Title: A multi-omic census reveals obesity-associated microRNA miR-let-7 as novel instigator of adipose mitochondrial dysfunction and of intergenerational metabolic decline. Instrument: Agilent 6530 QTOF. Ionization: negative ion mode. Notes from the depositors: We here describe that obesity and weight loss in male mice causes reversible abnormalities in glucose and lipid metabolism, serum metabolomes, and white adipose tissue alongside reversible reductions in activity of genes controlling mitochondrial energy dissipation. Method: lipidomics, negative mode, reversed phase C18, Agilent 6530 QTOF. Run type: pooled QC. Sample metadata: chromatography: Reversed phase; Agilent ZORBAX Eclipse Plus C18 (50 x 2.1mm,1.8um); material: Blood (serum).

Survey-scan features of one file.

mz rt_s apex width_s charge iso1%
233.030 176 1.5e3 9 - -
255.015 176 1.1e3 6 - -
633.034 176 1.1e3 10 - -
541.373 176 1.2e3 6 - -
146.973 176 1.1e3 11 - -
545.015 177 2.3e3 12 - -
621.001 177 1.1e3 9 - -
374.994 177 1.4e3 18 - -
421.157 178 2.9e3 15 - -
202.032 178 1.1e3 9 - -
239.090 178 1.9e3 5 - -
160.976 178 1.2e3 2 - -
576.430 179 1.4e3 6 - -
687.413 179 1.6e3 3 - -
219.007 179 1.2e3 17 - -
624.391 179 1.1e3 11 - -
224.026 180 2.8e3 207 - -
685.434 180 1.7e3 6 1 54
735.474 180 1.3e3 5 - -
666.250 180 1.2e3 7 - -
473.278 180 1.7e3 2 - -
179.057 180 1.6e3 39 - -
639.455 180 1.4e3 4 - -
557.453 180 1.2e3 5 - -
653.213 180 1.1e3 6 - -
741.235 181 2.3e3 7 1 35
155.001 181 2.1e3 14 - -
253.032 181 1.7e3 23 - -
735.464 181 1.4e3 8 - -
689.468 181 1.4e3 4 - -
975.682 181 2.9e3 4 1 57
422.219 181 2.4e3 3 - -
641.422 181 2.3e3 6 1 52
479.254 181 2.1e3 5 1 40
597.364 181 2.1e3 5 - -
1057.686 181 2.0e3 4 1 62
422.135 181 2.0e3 6 - -
887.663 181 1.9e3 3 - -
631.432 181 1.6e3 4 - -
943.474 181 1.5e3 6 - -
